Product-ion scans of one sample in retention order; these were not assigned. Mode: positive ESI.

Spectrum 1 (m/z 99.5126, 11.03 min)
97.010 100
88.024 23
98.006 20

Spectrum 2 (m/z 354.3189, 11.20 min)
331.301 100
354.320 57
332.293 21
153.194 15
349.306 15
337.354 14
303.270 13
187.151 13
154.048 12
216.920 12

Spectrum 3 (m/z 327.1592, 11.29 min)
327.155 100
297.115 48
239.072 41
279.901 35
271.100 31
233.907 26
210.068 24
241.048 21
261.890 19
162.906 19

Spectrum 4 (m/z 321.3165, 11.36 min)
321.319 100
123.115 20
163.148 19
123.078 12
223.888 11
232.870 11
125.098 10
85.062 9
124.121 9
171.085 9

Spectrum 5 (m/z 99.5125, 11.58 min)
98.009 100
97.009 88
88.003 75

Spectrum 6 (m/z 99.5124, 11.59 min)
99.514 100
88.005 50
97.012 50
88.506 44
91.011 30

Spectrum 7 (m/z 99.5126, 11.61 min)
97.010 100
88.004 59
98.007 18

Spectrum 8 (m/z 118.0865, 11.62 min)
118.086 100
76.934 10

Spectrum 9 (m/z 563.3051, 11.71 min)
563.303 100
435.257 10
447.218 9
535.274 9
419.220 8
433.209 7
436.259 7
507.273 6
535.302 6
448.220 6

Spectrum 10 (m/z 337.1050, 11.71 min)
337.104 100
238.069 17
312.892 15
311.875 14
159.089 13
288.867 12
95.079 11
311.808 10
329.886 10
291.977 9

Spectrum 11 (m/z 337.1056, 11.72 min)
337.108 100
163.149 18
281.979 13
237.119 12
291.269 12
79.054 9
168.954 9
226.958 9
296.342 9
310.864 7

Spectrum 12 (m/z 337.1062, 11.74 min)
235.224 100
279.276 97
332.825 90
289.161 87
97.105 83
309.879 83
310.839 73
158.154 70
328.225 70
335.119 70

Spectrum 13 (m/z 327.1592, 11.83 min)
327.163 100
261.898 32
297.114 19
285.115 19
279.905 15
284.914 12
239.071 11
263.888 9
243.898 8
238.880 8

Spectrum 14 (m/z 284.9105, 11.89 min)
261.895 100
279.906 89
263.891 40
251.911 35
83.089 21
215.893 21
243.886 19
233.904 17
283.109 17
259.905 15

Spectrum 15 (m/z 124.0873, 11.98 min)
124.086 100
115.963 1

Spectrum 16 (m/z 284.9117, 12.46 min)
261.896 100
279.907 75
233.903 25
281.903 23
243.884 23
210.881 17
228.893 16
116.973 16
251.916 15
283.276 15

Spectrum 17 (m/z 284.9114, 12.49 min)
279.905 100
261.899 73
228.896 62
251.912 42
279.859 36
262.900 35
210.891 32
243.884 28
238.879 24
233.904 23

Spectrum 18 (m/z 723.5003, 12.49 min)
148.998 100
723.503 88
597.485 64
598.489 48
599.500 45
721.477 26
601.517 24
595.483 16
467.249 15
576.511 14

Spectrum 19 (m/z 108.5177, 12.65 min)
108.515 100
98.013 73
106.514 60
88.998 51

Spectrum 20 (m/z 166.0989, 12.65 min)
166.100 100
124.090 38
148.092 24
125.076 14
149.063 13
150.093 12
126.113 10
150.031 8
80.950 7

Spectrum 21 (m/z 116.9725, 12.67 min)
116.974 100
74.935 15
85.029 9
92.947 5

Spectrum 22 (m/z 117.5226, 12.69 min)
116.972 100
117.066 35
117.957 21
117.101 9
117.939 9

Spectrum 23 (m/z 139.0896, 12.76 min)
116.972 100
97.076 37
96.974 24
127.980 20
80.947 16
118.967 14
121.076 13

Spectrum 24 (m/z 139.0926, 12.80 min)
116.973 100
121.073 24
108.850 17
82.945 17
108.956 10

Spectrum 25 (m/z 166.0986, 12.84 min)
166.100 100
124.088 30
126.064 12
125.092 10
148.085 8
125.107 7
150.050 7
125.077 7
107.059 5
121.050 4

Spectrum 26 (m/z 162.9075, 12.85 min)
116.969 100
119.973 90
146.057 85
117.976 60
133.104 55

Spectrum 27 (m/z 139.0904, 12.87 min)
116.971 100
115.969 91
121.075 77
120.046 52
118.964 44
121.040 35
126.969 18

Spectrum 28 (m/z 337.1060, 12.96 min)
337.107 100
299.067 10
150.056 9
313.857 8
295.003 8
310.897 8
196.871 7
335.178 7
277.104 7
311.902 7

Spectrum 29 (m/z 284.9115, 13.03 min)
261.893 100
279.908 77
116.971 33
251.907 30
230.869 26
238.882 19
97.101 14
212.884 13
216.924 12
225.141 12

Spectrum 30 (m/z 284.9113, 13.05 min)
279.905 100
261.895 90
210.883 43
256.890 39
251.915 31
233.899 27
262.895 23
228.894 22
116.971 21
263.903 20

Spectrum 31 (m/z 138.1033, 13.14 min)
138.106 100
116.969 15
109.076 10
122.088 6

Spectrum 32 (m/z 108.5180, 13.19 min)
97.010 100
88.003 46

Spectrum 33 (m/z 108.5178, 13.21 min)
99.514 100
95.508 81
93.059 58

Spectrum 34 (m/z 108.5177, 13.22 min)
80.047 100
98.014 47
99.061 34
106.098 24

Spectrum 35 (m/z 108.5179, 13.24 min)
93.056 100

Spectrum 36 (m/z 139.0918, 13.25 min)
116.972 100
139.090 84
121.958 41
97.075 38
126.969 33
98.070 29
119.963 26
111.076 25
115.965 18
121.075 15

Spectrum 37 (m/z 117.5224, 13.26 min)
111.958 100
94.942 85
79.041 60

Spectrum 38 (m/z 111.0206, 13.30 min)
97.010 100
106.015 76
88.005 60
98.008 33
107.013 25
109.020 22
100.012 21
101.010 13
111.018 13
98.102 8

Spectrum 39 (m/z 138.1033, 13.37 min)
138.104 100
116.972 15
110.063 11
119.955 10
80.950 10
134.981 7
109.079 7
118.965 5

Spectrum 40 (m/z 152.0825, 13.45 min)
152.086 100
134.071 28
99.004 20
110.076 14
112.073 13
115.961 12
84.047 12
116.969 11
136.103 11
96.079 10

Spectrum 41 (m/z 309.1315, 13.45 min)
309.132 100
184.891 11
241.912 11
290.172 10
90.977 10
268.190 9
140.894 8
173.074 8
221.154 7
255.103 6

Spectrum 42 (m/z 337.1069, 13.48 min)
337.105 100
329.964 9
300.811 8
190.903 7
80.946 6
335.056 6
299.928 5
250.106 5
254.003 4
312.889 4

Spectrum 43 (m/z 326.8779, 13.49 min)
261.899 100
158.964 98
233.902 49
225.090 37
263.894 35
90.978 34
230.862 30
279.903 28
272.103 27
231.064 25

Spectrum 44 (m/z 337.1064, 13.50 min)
337.104 100
109.079 11
82.941 9
242.849 9
131.082 7
231.131 6
300.789 6
278.103 6
292.009 6
216.925 5

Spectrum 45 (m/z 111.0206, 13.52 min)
97.009 100
106.013 63
88.004 46
100.009 23
89.002 20
109.020 16
105.109 10
98.005 10
107.010 9
78.997 9

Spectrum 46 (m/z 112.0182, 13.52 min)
97.010 100
88.004 82
98.008 46
106.017 36
100.010 20
88.999 20
109.020 16
107.013 15
99.004 13
108.996 9

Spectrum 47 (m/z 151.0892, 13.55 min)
82.945 100
110.084 73
133.080 68
109.077 64
110.045 64
83.061 57
99.945 41

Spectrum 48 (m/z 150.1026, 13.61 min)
150.100 100
80.947 22
111.053 16
82.943 15
126.027 15
82.053 14
109.073 14
110.085 11

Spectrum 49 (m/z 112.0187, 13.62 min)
106.015 100
97.009 79
88.004 38
98.008 35
107.012 30
89.001 29
110.017 18
109.017 15
88.040 8
102.111 7

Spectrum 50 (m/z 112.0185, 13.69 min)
97.011 100
106.015 87
88.004 63
107.010 39
98.008 24
89.002 19
101.010 17
96.046 8
109.022 8
78.999 7

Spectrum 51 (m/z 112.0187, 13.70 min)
97.009 100
106.016 73
88.004 38
89.002 38
109.020 32
98.008 26
110.015 15
107.011 12
96.986 12
101.008 11

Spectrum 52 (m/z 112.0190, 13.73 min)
97.009 100
88.004 50
106.015 47
98.008 25
109.019 22
107.010 18
110.020 18
100.012 10
89.002 9
79.999 8

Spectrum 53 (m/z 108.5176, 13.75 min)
100.515 100
106.017 85
108.515 76

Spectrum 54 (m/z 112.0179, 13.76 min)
97.011 100
106.015 97
89.002 43
88.005 29
100.009 20
98.004 20
110.016 16
98.996 16
109.018 16
101.011 13

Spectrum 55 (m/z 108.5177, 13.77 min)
80.940 100
97.009 89
83.058 83

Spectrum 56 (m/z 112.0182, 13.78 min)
97.009 100
106.015 87
98.007 40
88.005 34
100.010 11
107.011 11
89.003 11
110.015 11
101.011 10
108.014 10

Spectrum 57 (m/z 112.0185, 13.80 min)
97.009 100
106.016 53
88.006 44
98.008 25
107.010 24
89.005 22
109.019 19
110.015 7
99.006 6
78.999 6

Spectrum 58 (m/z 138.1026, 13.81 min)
138.105 100
126.968 7
110.073 6
115.966 6
116.965 5

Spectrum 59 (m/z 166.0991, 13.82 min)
124.086 100
148.086 39
149.079 24
83.057 17
123.094 15
139.087 12
126.102 12
82.944 10
125.082 10
81.039 7

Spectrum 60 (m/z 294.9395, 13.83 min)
90.976 100
158.966 55
226.954 36
226.929 22
135.977 17
172.052 16
87.045 14
222.090 14
206.093 13
254.884 12

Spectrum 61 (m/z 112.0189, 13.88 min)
97.010 100
88.005 41
106.013 35
107.013 24
98.008 12
110.014 8
109.019 8
89.005 7
100.014 5
97.103 4

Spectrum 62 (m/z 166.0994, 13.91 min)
166.099 100
124.088 20
83.061 18
148.087 16
149.093 14
84.036 9
126.077 7
115.963 6
123.976 6

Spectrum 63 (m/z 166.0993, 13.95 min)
166.099 100
124.087 35
148.091 25
83.060 16
125.086 11
126.063 9
126.111 6
149.081 3

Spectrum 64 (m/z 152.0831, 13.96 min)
82.944 100
110.068 89
133.927 43
95.065 41
122.095 40
123.092 33
134.071 31
118.968 26
135.919 26

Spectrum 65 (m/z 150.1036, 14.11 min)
150.104 100
133.078 12
111.076 6
121.071 6
136.099 6
80.948 6

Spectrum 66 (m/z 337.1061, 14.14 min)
337.108 100
136.972 12
206.896 11
217.044 9
204.877 9
201.990 8
243.847 8
158.964 8
253.103 8
309.157 8

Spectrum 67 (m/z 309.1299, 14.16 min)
309.128 100
98.991 15
80.948 14
107.968 13
260.889 13
307.112 13
90.977 12
249.970 12
172.038 12
174.942 12

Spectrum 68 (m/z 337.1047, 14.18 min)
337.109 100
312.908 17
306.856 13
335.154 13
335.183 12
288.886 10
182.903 8
83.087 8
158.932 8
190.891 8

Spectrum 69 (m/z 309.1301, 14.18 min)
309.134 100
158.967 31
80.948 21
82.947 20
83.090 17
307.152 15
140.900 12
262.879 11
258.976 10
250.053 9

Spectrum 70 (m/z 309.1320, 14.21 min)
309.134 100
90.977 27
307.187 18
172.984 14
181.198 14
250.845 13
82.950 11
184.896 10
307.155 10
202.904 9

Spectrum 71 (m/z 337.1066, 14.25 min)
337.108 100
325.760 12
324.244 10
201.036 10
83.083 9
246.053 9
322.752 9
310.990 8
317.741 8
80.949 8

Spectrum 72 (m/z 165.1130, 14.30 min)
165.110 100
148.089 26
123.091 18
125.086 14
119.975 14
124.085 14
82.072 13
120.041 10
106.066 9
153.950 8

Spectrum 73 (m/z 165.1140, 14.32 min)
165.115 100
124.086 35
123.094 32
148.089 25
107.065 18
125.081 12
108.040 10
137.100 10
139.169 10
119.978 7

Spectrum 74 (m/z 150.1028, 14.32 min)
150.106 100
80.946 21
120.028 11
110.081 9
124.075 8
84.044 7
107.084 6
134.080 6

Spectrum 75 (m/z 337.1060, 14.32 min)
337.105 100
309.129 18
268.117 14
115.894 12
335.156 11
291.220 10
180.878 10
218.195 9
291.181 9
291.876 9

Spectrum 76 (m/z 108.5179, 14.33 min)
98.951 100

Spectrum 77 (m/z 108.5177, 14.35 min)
108.518 100
99.515 41

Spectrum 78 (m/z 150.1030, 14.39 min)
150.100 100
133.076 27
80.948 14
80.921 9
132.053 8
104.993 6
123.091 5

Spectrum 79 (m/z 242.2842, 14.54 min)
190.066 100
159.046 69
186.105 67
158.961 64
177.112 59
211.074 59
187.034 56
227.067 54
174.940 51
107.966 46

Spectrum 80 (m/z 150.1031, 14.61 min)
150.104 100
133.076 18
80.948 7
95.086 7
122.083 6
121.074 6
135.067 6
108.081 5
109.064 5
120.079 5

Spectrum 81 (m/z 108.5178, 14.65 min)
98.014 100
87.004 41
96.011 37
97.008 7
90.951 7
86.007 6
106.013 6
74.941 6
79.004 5
82.994 5

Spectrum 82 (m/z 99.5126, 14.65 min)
97.010 100
88.004 41
98.007 13
78.995 6
87.003 5
96.010 5
74.940 5
89.000 3
97.080 2
92.948 2

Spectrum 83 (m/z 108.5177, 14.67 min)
98.014 100
96.008 46
87.003 43
106.019 15
88.004 11
87.029 7
77.998 7
99.004 6
97.009 6
89.013 6

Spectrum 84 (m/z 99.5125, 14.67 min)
97.010 100
88.004 32
96.011 14
98.007 13
87.003 12
78.998 11
83.994 2

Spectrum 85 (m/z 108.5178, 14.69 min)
87.004 100
96.010 73
98.014 36
86.008 7
78.000 7
97.991 5
88.010 5
105.014 5
104.036 4
97.004 4

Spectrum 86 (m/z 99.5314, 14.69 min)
97.009 100
88.005 64
87.004 45
98.009 29
96.008 27
88.996 7
78.997 5
74.936 4
76.930 4
90.949 3

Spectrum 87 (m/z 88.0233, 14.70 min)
87.004 100
87.053 4

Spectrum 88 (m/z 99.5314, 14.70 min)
97.011 100
96.010 100
87.004 67
98.008 23
88.004 20
89.003 13
90.947 11
77.995 9
95.032 7
83.997 6

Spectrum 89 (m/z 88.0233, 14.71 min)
78.998 100
77.997 94
88.022 81

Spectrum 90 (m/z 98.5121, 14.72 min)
87.004 100
96.010 58
97.010 10
86.006 6
90.949 6
88.002 6
95.012 5
86.881 3
88.025 3
81.959 3

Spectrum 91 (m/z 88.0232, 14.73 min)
86.006 100
77.999 77
88.023 50
74.939 42

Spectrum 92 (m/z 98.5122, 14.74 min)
87.004 100
96.010 75
90.947 10
97.010 8
88.024 6
77.998 5
91.057 3
86.007 3
95.990 3
88.000 2

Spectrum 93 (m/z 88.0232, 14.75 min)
86.008 100
77.996 29
82.998 21
88.024 16

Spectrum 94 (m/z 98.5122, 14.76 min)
87.004 100
96.010 80
77.998 8
86.009 7
95.013 6
97.011 6
90.948 5
88.002 3
91.036 3
82.022 2

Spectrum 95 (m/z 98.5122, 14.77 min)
87.004 100
96.010 93
86.007 12
90.948 11
97.011 7
77.998 3
87.117 2
82.997 2
88.952 2
87.085 2

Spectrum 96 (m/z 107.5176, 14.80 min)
95.011 100
86.003 88
96.008 41
95.031 30
85.007 27
97.990 27
97.955 20
98.953 18
90.946 17

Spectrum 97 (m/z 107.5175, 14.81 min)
86.006 100
87.005 49
97.005 38
95.008 35
93.023 30
99.012 21

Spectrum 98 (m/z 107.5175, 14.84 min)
95.011 100
97.025 36
79.001 35
86.015 34
88.951 31
96.959 30
98.012 30
105.018 18

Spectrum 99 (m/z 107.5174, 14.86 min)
95.011 100
85.984 85
86.005 75
96.008 74
79.056 46
98.015 42
80.992 35

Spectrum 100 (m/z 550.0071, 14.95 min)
526.995 100
133.970 51
115.961 49
527.498 18
538.501 17
525.994 10
134.973 10
151.984 9
539.496 7
512.239 7

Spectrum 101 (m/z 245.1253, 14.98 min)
189.053 100
243.106 64
131.052 29
201.056 27
187.038 27
103.054 18
190.058 17
160.053 15
185.057 14
173.058 14

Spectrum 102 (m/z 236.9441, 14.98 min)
213.923 100
231.939 39
168.917 32
204.943 31
186.942 30
195.915 27
169.932 25
166.927 16
202.931 15
176.969 15

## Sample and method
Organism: Citrus sinensis
Mass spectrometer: maXis 4G
Preparation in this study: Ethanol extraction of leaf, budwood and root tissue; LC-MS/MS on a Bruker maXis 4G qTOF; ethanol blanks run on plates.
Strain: Parson Brown scion
Health: Non-Survivor
Genotype: rootstock Sour Orange
Extract: ethanol
Setting: orchard grove
Disease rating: 3
Material: Budwood
Study: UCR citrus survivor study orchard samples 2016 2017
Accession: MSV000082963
